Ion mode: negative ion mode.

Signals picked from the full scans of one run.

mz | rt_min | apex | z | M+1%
817.507 | 13.17 | 1.4e1 | - | -
145.923 | 13.18 | 1.2e1 | - | -
127.934 | 13.18 | 8.1e0 | - | -
697.465 | 13.18 | 6.1e0 | - | -
451.321 | 13.18 | 9.1e0 | - | -
117.929 | 13.19 | 4.2e1 | - | -
128.933 | 13.19 | 1.6e1 | - | -
206.973 | 13.20 | 1.4e1 | - | -
299.249 | 13.20 | 9.1e0 | - | -
815.504 | 13.21 | 4.2e1 | 1 | 67
174.865 | 13.21 | 1.4e1 | - | -
118.934 | 13.23 | 1.0e1 | - | -
311.171 | 13.23 | 2.2e1 | - | -
134.896 | 13.23 | 1.5e1 | - | -
189.866 | 13.24 | 8.1e0 | - | -
217.855 | 13.24 | 7.1e0 | - | -
487.271 | 13.25 | 6.1e0 | - | -
125.933 | 13.26 | 3.1e1 | - | -
518.971 | 13.26 | 1.5e1 | - | -
176.861 | 13.27 | 1.0e1 | - | -
309.184 | 13.27 | 9.8e0 | - | -
136.896 | 13.27 | 9.2e0 | - | -
113.928 | 13.28 | 1.2e1 | - | -
134.989 | 13.28 | 7.1e0 | - | -
174.870 | 13.29 | 1.7e1 | - | -
834.498 | 13.29 | 8.1e0 | - | -
297.243 | 13.29 | 5.1e0 | - | -
300.872 | 13.29 | 5.1e0 | - | -
815.495 | 13.30 | 5.0e1 | - | -
707.464 | 13.33 | 3.0e1 | - | -
112.993 | 13.33 | 1.4e1 | - | -
486.284 | 13.34 | 3.6e1 | - | -
741.470 | 13.34 | 2.4e1 | - | -
172.867 | 13.34 | 1.1e1 | - | -
117.931 | 13.34 | 4.4e1 | - | -
114.939 | 13.34 | 2.2e1 | - | -
743.468 | 13.34 | 1.6e1 | - | -
162.986 | 13.34 | 1.0e1 | - | -
816.490 | 13.35 | 2.4e1 | - | -
206.979 | 13.35 | 1.4e1 | - | -
833.504 | 13.36 | 1.4e1 | - | -
134.900 | 13.38 | 2.0e1 | - | -
173.874 | 13.38 | 1.1e1 | - | -
169.878 | 13.38 | 5.1e0 | - | -
707.476 | 13.39 | 3.4e1 | - | -
705.441 | 13.39 | 2.0e1 | - | -
429.813 | 13.39 | 1.0e1 | - | -
118.998 | 13.40 | 1.0e1 | - | -
742.486 | 13.42 | 1.3e1 | - | -
518.969 | 13.42 | 1.3e1 | - | -
129.936 | 13.42 | 7.1e0 | - | -
134.895 | 13.44 | 2.0e1 | - | -
299.269 | 13.44 | 5.1e0 | - | -
742.502 | 13.45 | 1.2e1 | - | -
125.930 | 13.45 | 3.6e1 | - | -
109.944 | 13.45 | 4.1e0 | - | -
112.986 | 13.46 | 1.4e1 | - | -
113.929 | 13.46 | 1.2e1 | - | -
837.475 | 13.47 | 1.9e1 | - | -
476.180 | 13.48 | 1.2e1 | - | -
199.854 | 13.49 | 2.6e1 | - | -
838.496 | 13.52 | 1.4e1 | - | -
837.451 | 13.54 | 1.8e1 | - | -
184.866 | 13.56 | 6.1e0 | - | -
136.898 | 13.56 | 1.0e1 | - | -
200.861 | 13.57 | 2.1e1 | - | -
708.480 | 13.58 | 2.2e1 | - | -
172.865 | 13.58 | 1.3e1 | - | -
486.287 | 13.59 | 3.5e1 | - | -
126.938 | 13.59 | 6.1e0 | - | -
272.800 | 13.60 | 1.2e1 | - | -
465.344 | 13.60 | 7.1e0 | - | -
114.939 | 13.61 | 2.9e1 | - | -
816.504 | 13.61 | 2.5e1 | - | -
101.935 | 13.61 | 1.9e1 | - | -
743.483 | 13.62 | 2.6e1 | - | -
742.483 | 13.62 | 1.1e1 | - | -
216.857 | 13.63 | 1.6e1 | - | -
102.952 | 13.64 | 1.4e1 | - | -
685.482 | 13.65 | 3.2e1 | - | -
837.471 | 13.65 | 2.2e1 | - | -
145.926 | 13.65 | 1.1e1 | - | -
339.202 | 13.65 | 8.6e0 | - | -
707.472 | 13.66 | 3.6e1 | - | -
641.390 | 13.67 | 8.1e0 | - | -
290.783 | 13.67 | 7.1e0 | - | -
741.461 | 13.67 | 2.7e1 | - | -
705.455 | 13.67 | 1.7e1 | - | -
815.492 | 13.69 | 5.8e1 | - | -
321.221 | 13.69 | 7.1e0 | - | -
189.851 | 13.70 | 1.0e1 | - | -
311.167 | 13.70 | 1.0e1 | - | -
114.936 | 13.71 | 2.9e1 | - | -
134.897 | 13.72 | 1.8e1 | - | -
112.985 | 13.72 | 1.6e1 | - | -
199.856 | 13.72 | 3.0e1 | - | -
486.287 | 13.72 | 2.4e1 | - | -
112.990 | 13.72 | 1.8e1 | - | -
485.281 | 13.76 | 5.2e1 | - | -
117.929 | 13.76 | 4.5e1 | - | -
708.472 | 13.77 | 1.9e1 | - | -
101.934 | 13.77 | 1.8e1 | - | -
272.791 | 13.77 | 1.5e1 | - | -
136.898 | 13.77 | 9.1e0 | - | -
118.932 | 13.78 | 1.6e1 | - | -
742.479 | 13.78 | 1.4e1 | - | -
174.869 | 13.79 | 2.3e1 | - | -
216.860 | 13.79 | 2.0e1 | - | -
816.494 | 13.80 | 2.9e1 | - | -
743.499 | 13.81 | 1.4e1 | - | -
713.174 | 13.81 | 1.2e1 | - | -
839.489 | 13.81 | 9.1e0 | - | -
183.856 | 13.81 | 5.0e0 | - | -
201.859 | 13.82 | 1.2e1 | - | -
685.484 | 13.83 | 2.8e1 | - | -
486.301 | 13.83 | 1.9e1 | - | -
706.486 | 13.83 | 9.1e0 | - | -
816.509 | 13.83 | 3.8e1 | - | -
270.866 | 13.83 | 8.1e0 | - | -
189.850 | 13.84 | 7.9e0 | - | -
114.939 | 13.85 | 2.5e1 | - | -
925.219 | 13.85 | 9.1e0 | - | -
125.930 | 13.86 | 3.7e1 | - | -
101.938 | 13.86 | 1.9e1 | - | -
485.278 | 13.88 | 4.7e1 | - | -
102.947 | 13.88 | 1.7e1 | - | -
485.286 | 13.89 | 4.6e1 | - | -
686.495 | 13.89 | 1.2e1 | - | -
183.018 | 13.89 | 8.1e0 | - | -
272.797 | 13.91 | 1.2e1 | - | -
741.478 | 13.92 | 2.7e1 | - | -
173.934 | 13.92 | 6.1e0 | - | -
293.190 | 13.92 | 5.1e0 | - | -
174.863 | 13.93 | 2.4e1 | - | -
113.927 | 13.94 | 1.5e1 | - | -
200.860 | 13.94 | 2.2e1 | - | -
486.283 | 13.94 | 1.5e1 | - | -
114.937 | 13.95 | 3.1e1 | - | -
118.926 | 13.96 | 1.4e1 | - | -
127.932 | 13.96 | 9.1e0 | - | -
714.189 | 13.96 | 8.1e0 | - | -
137.011 | 13.97 | 2.3e1 | - | -
145.924 | 13.97 | 1.0e1 | - | -
118.902 | 13.97 | 7.2e0 | - | -
117.929 | 13.98 | 4.8e1 | - | -
101.937 | 13.98 | 2.0e1 | - | -
118.938 | 13.98 | 1.2e1 | - | -
101.931 | 13.99 | 1.6e1 | - | -
685.485 | 14.00 | 2.9e1 | - | -
199.858 | 14.00 | 3.4e1 | - | -
216.856 | 14.00 | 1.8e1 | - | -
353.207 | 14.00 | 7.1e0 | - | -
123.907 | 14.00 | 7.1e0 | - | -
815.493 | 14.01 | 5.7e1 | - | -
112.985 | 14.01 | 1.6e1 | - | -
274.795 | 14.01 | 9.1e0 | - | -
457.797 | 14.01 | 8.1e0 | - | -
162.987 | 14.01 | 6.1e0 | - | -
707.465 | 14.02 | 4.9e1 | - | -
144.925 | 14.03 | 5.0e1 | - | -
686.482 | 14.03 | 1.4e1 | - | -
173.867 | 14.04 | 1.0e1 | - | -
175.867 | 14.04 | 7.1e0 | - | -
174.864 | 14.05 | 2.0e1 | - | -
223.032 | 14.06 | 1.1e1 | - | -
755.488 | 14.07 | 8.1e0 | - | -
113.927 | 14.09 | 1.5e1 | - | -
274.793 | 14.09 | 1.1e1 | - | -
128.933 | 14.09 | 1.1e1 | - | -
125.897 | 14.09 | 4.1e0 | - | -
485.285 | 14.10 | 3.4e1 | - | -
697.504 | 14.10 | 1.0e1 | - | -
613.456 | 14.11 | 4.1e0 | - | -
837.481 | 14.11 | 2.4e1 | 1 | 63
114.935 | 14.11 | 2.3e1 | - | -
708.478 | 14.11 | 2.2e1 | - | -
102.946 | 14.11 | 1.9e1 | - | -
134.896 | 14.12 | 1.9e1 | - | -
137.012 | 14.14 | 1.7e1 | - | -
127.927 | 14.14 | 8.1e0 | - | -
705.443 | 14.15 | 2.0e1 | - | -
136.892 | 14.15 | 1.2e1 | - | -
272.791 | 14.15 | 1.1e1 | - | -
123.906 | 14.15 | 7.1e0 | - | -
713.183 | 14.16 | 1.3e1 | - | -
469.211 | 14.16 | 1.0e1 | - | -
708.461 | 14.16 | 1.9e1 | - | -
486.293 | 14.16 | 1.3e1 | - | -
200.859 | 14.18 | 3.1e1 | - | -
839.507 | 14.18 | 1.1e1 | - | -
485.288 | 14.20 | 3.7e1 | - | -
189.851 | 14.20 | 7.1e0 | - | -
325.193 | 14.21 | 1.8e1 | - | -
171.875 | 14.21 | 4.1e0 | - | -
101.933 | 14.22 | 1.9e1 | - | -
141.930 | 14.22 | 1.2e1 | - | -
707.465 | 14.22 | 5.2e1 | - | -
176.864 | 14.23 | 1.1e1 | - | -
104.929 | 14.24 | 7.1e0 | - | -
114.937 | 14.25 | 2.8e1 | - | -
743.473 | 14.25 | 2.0e1 | - | -
185.868 | 14.25 | 7.1e0 | - | -
685.476 | 14.26 | 3.4e1 | - | -
709.520 | 14.26 | 1.0e1 | - | -
126.927 | 14.26 | 6.1e0 | - | -
137.011 | 14.27 | 2.2e1 | - | -
299.259 | 14.27 | 1.0e1 | - | -
199.855 | 14.27 | 3.6e1 | - | -
174.867 | 14.27 | 2.4e1 | - | -
113.931 | 14.27 | 1.6e1 | - | -
705.435 | 14.28 | 3.2e1 | - | -
130.931 | 14.29 | 5.1e0 | - | -
708.480 | 14.30 | 2.3e1 | - | -
112.986 | 14.30 | 2.0e1 | - | -
276.785 | 14.31 | 9.1e0 | - | -
397.274 | 14.32 | 5.6e0 | - | -
132.925 | 14.32 | 5.6e0 | - | -
176.867 | 14.33 | 1.3e1 | - | -
130.931 | 14.33 | 5.1e0 | - | -
707.458 | 14.35 | 5.1e1 | - | -
112.983 | 14.35 | 1.1e1 | - | -
199.852 | 14.36 | 4.2e1 | - | -
169.878 | 14.36 | 1.0e1 | - | -
173.862 | 14.36 | 7.1e0 | - | -
743.482 | 14.37 | 2.8e1 | - | -
200.858 | 14.38 | 2.8e1 | - | -
465.332 | 14.38 | 1.3e1 | - | -
162.890 | 14.38 | 9.1e0 | - | -
134.895 | 14.38 | 2.5e1 | - | -
176.860 | 14.38 | 1.6e1 | - | -
129.934 | 14.38 | 1.2e1 | - | -
217.865 | 14.38 | 5.6e0 | - | -
685.488 | 14.39 | 4.0e1 | - | -
518.967 | 14.39 | 1.0e1 | - | -
708.465 | 14.40 | 2.7e1 | - | -
114.933 | 14.40 | 2.2e1 | - | -
473.325 | 14.40 | 9.1e0 | - | -
697.479 | 14.41 | 1.7e1 | - | -
144.926 | 14.42 | 5.2e1 | - | -
486.289 | 14.42 | 1.3e1 | - | -
202.930 | 14.42 | 9.1e0 | - | -
705.449 | 14.43 | 2.9e1 | - | -
200.863 | 14.43 | 2.3e1 | - | -
272.796 | 14.43 | 1.5e1 | - | -
172.867 | 14.43 | 1.3e1 | - | -
114.940 | 14.43 | 2.1e1 | - | -
136.898 | 14.43 | 1.3e1 | - | -
613.437 | 14.43 | 7.1e0 | - | -
141.929 | 14.44 | 7.1e0 | - | -
146.933 | 14.46 | 1.2e1 | - | -
713.176 | 14.47 | 1.7e1 | - | -
102.955 | 14.47 | 1.2e1 | - | -
117.929 | 14.48 | 5.3e1 | - | -
815.499 | 14.48 | 4.2e1 | - | -
200.859 | 14.48 | 3.4e1 | - | -
685.479 | 14.48 | 3.4e1 | 1 | 59
118.928 | 14.48 | 2.0e1 | - | -
759.480 | 14.48 | 8.1e0 | - | -
125.931 | 14.49 | 4.4e1 | - | -
112.986 | 14.49 | 2.4e1 | - | -
144.923 | 14.49 | 5.9e1 | - | -
174.863 | 14.49 | 3.3e1 | - | -
817.483 | 14.49 | 1.2e1 | - | -
708.473 | 14.50 | 3.5e1 | - | -
741.475 | 14.50 | 3.1e1 | - | -
102.936 | 14.50 | 2.2e1 | - | -
329.124 | 14.50 | 1.1e1 | - | -
109.943 | 14.50 | 6.1e0 | - | -
837.475 | 14.51 | 3.2e1 | - | -
118.932 | 14.51 | 1.5e1 | - | -
137.009 | 14.53 | 2.1e1 | - | -
816.494 | 14.54 | 2.4e1 | - | -
741.459 | 14.55 | 3.6e1 | - | -
200.863 | 14.55 | 3.1e1 | - | -
145.927 | 14.57 | 1.3e1 | - | -
184.864 | 14.58 | 1.1e1 | - | -
325.187 | 14.59 | 2.9e1 | - | -
639.361 | 14.59 | 9.1e0 | - | -
477.190 | 14.59 | 8.1e0 | - | -
705.452 | 14.60 | 2.9e1 | - | -
189.851 | 14.60 | 1.0e1 | - | -
707.464 | 14.62 | 5.8e1 | - | -
270.867 | 14.62 | 8.1e0 | - | -
174.866 | 14.63 | 2.5e1 | - | -
113.928 | 14.63 | 2.2e1 | - | -
102.941 | 14.63 | 2.0e1 | - | -
142.936 | 14.63 | 1.2e1 | - | -
199.853 | 14.64 | 4.6e1 | - | -
485.280 | 14.64 | 3.4e1 | - | -
201.857 | 14.64 | 1.8e1 | - | -
145.927 | 14.64 | 1.0e1 | - | -
136.888 | 14.64 | 8.1e0 | - | -
743.476 | 14.65 | 2.1e1 | 1 | 73
741.467 | 14.65 | 3.2e1 | - | -
831.497 | 14.65 | 9.6e0 | - | -
112.989 | 14.67 | 1.6e1 | - | -
705.452 | 14.69 | 2.8e1 | - | -
1119.826 | 14.70 | 8.6e0 | - | -
681.294 | 14.71 | 5.5e1 | 1 | 34
113.930 | 14.71 | 2.7e1 | - | -
274.792 | 14.71 | 1.9e1 | - | -
134.897 | 14.71 | 2.4e1 | - | -
485.286 | 14.72 | 3.1e1 | - | -
174.868 | 14.72 | 2.7e1 | - | -
714.172 | 14.72 | 1.2e1 | - | -
685.485 | 14.73 | 4.6e1 | - | -
201.859 | 14.73 | 1.4e1 | - | -
146.931 | 14.76 | 1.4e1 | - | -
486.277 | 14.76 | 1.2e1 | - | -
708.459 | 14.76 | 2.8e1 | - | -
686.474 | 14.76 | 2.0e1 | - | -
199.852 | 14.77 | 4.6e1 | - | -
715.462 | 14.78 | 6.1e0 | - | -
697.482 | 14.79 | 1.9e1 | - | -
325.186 | 14.79 | 1.9e1 | - | -
965.812 | 14.79 | 1.8e1 | - | -
451.325 | 14.80 | 2.8e1 | - | -
137.013 | 14.80 | 1.7e1 | - | -
290.785 | 14.80 | 1.2e1 | - | -
617.392 | 14.80 | 6.1e0 | - | -
685.476 | 14.81 | 5.0e1 | - | -
101.932 | 14.81 | 2.9e1 | - | -
102.935 | 14.81 | 2.2e1 | - | -
811.492 | 14.81 | 8.1e0 | - | -
734.470 | 14.81 | 7.1e0 | - | -
743.505 | 14.82 | 2.7e1 | - | -
272.787 | 14.82 | 1.2e1 | - | -
283.786 | 14.82 | 9.1e0 | - | -
199.857 | 14.82 | 5.6e1 | - | -
705.452 | 14.83 | 2.8e1 | - | -
742.471 | 14.84 | 2.3e1 | - | -
201.861 | 14.85 | 1.2e1 | - | -
465.334 | 14.86 | 2.5e1 | - | -
815.496 | 14.87 | 4.9e1 | - | -
451.333 | 14.90 | 2.6e1 | - | -
114.936 | 14.91 | 2.8e1 | - | -
134.896 | 14.92 | 2.9e1 | - | -
101.936 | 14.93 | 3.8e1 | - | -
112.985 | 14.93 | 3.0e1 | - | -
669.514 | 14.93 | 2.0e1 | - | -
283.796 | 14.93 | 1.0e1 | - | -
925.235 | 14.93 | 1.6e1 | - | -
681.457 | 14.94 | 2.5e1 | - | -
816.494 | 14.95 | 2.6e1 | - | -
966.784 | 14.95 | 1.5e1 | - | -
741.473 | 14.96 | 4.7e1 | - | -
136.894 | 14.96 | 1.6e1 | - | -
837.501 | 14.97 | 1.9e1 | - | -
705.454 | 14.98 | 3.1e1 | - | -
451.327 | 14.98 | 2.4e1 | - | -
713.175 | 14.98 | 1.6e1 | - | -
146.928 | 14.98 | 1.1e1 | - | -
831.521 | 14.99 | 1.7e1 | - | -
216.857 | 15.00 | 3.7e1 | - | -
465.339 | 15.00 | 3.3e1 | - | -
815.500 | 15.01 | 4.4e1 | - | -
283.785 | 15.01 | 1.4e1 | - | -
741.465 | 15.02 | 4.1e1 | - | -
114.936 | 15.02 | 2.9e1 | - | -
753.558 | 15.02 | 1.1e1 | - | -
274.791 | 15.03 | 3.3e1 | - | -
113.929 | 15.03 | 3.1e1 | - | -
118.928 | 15.03 | 1.9e1 | - | -
697.497 | 15.03 | 1.9e1 | - | -
172.868 | 15.03 | 1.6e1 | - | -
293.190 | 15.03 | 1.2e1 | - | -
685.477 | 15.06 | 5.9e1 | - | -
273.790 | 15.06 | 1.1e1 | - | -
274.788 | 15.07 | 4.1e1 | - | -
486.300 | 15.07 | 1.4e1 | - | -
805.622 | 15.08 | 2.0e1 | - | -
806.630 | 15.08 | 1.8e1 | - | -
114.939 | 15.09 | 3.8e1 | - | -
169.879 | 15.11 | 1.7e1 | - | -
197.862 | 15.11 | 1.4e1 | - | -
708.464 | 15.12 | 3.8e1 | - | -
184.862 | 15.12 | 2.6e1 | - | -
713.191 | 15.12 | 2.2e1 | - | -
376.712 | 15.13 | 1.7e1 | - | -
1106.900 | 15.14 | 1.6e1 | - | -
706.450 | 15.15 | 2.5e1 | - | -
198.866 | 15.15 | 1.8e1 | - | -
113.927 | 15.15 | 3.6e1 | - | -
465.325 | 15.15 | 2.9e1 | - | -
1105.875 | 15.15 | 1.5e1 | - | -
390.702 | 15.15 | 1.5e1 | - | -
198.871 | 15.15 | 1.2e1 | - | -
739.517 | 15.17 | 1.2e1 | - | -
325.187 | 15.18 | 3.0e1 | - | -
272.796 | 15.18 | 2.7e1 | - | -
134.897 | 15.18 | 2.6e1 | - | -
816.490 | 15.18 | 2.3e1 | - | -
145.929 | 15.19 | 2.1e1 | - | -
348.724 | 15.19 | 1.2e1 | - | -
216.854 | 15.20 | 5.9e1 | - | -
684.510 | 15.20 | 2.5e1 | - | -
101.933 | 15.21 | 4.6e1 | - | -
815.496 | 15.21 | 4.5e1 | - | -
174.868 | 15.21 | 3.9e1 | - | -
965.795 | 15.21 | 3.8e1 | - | -
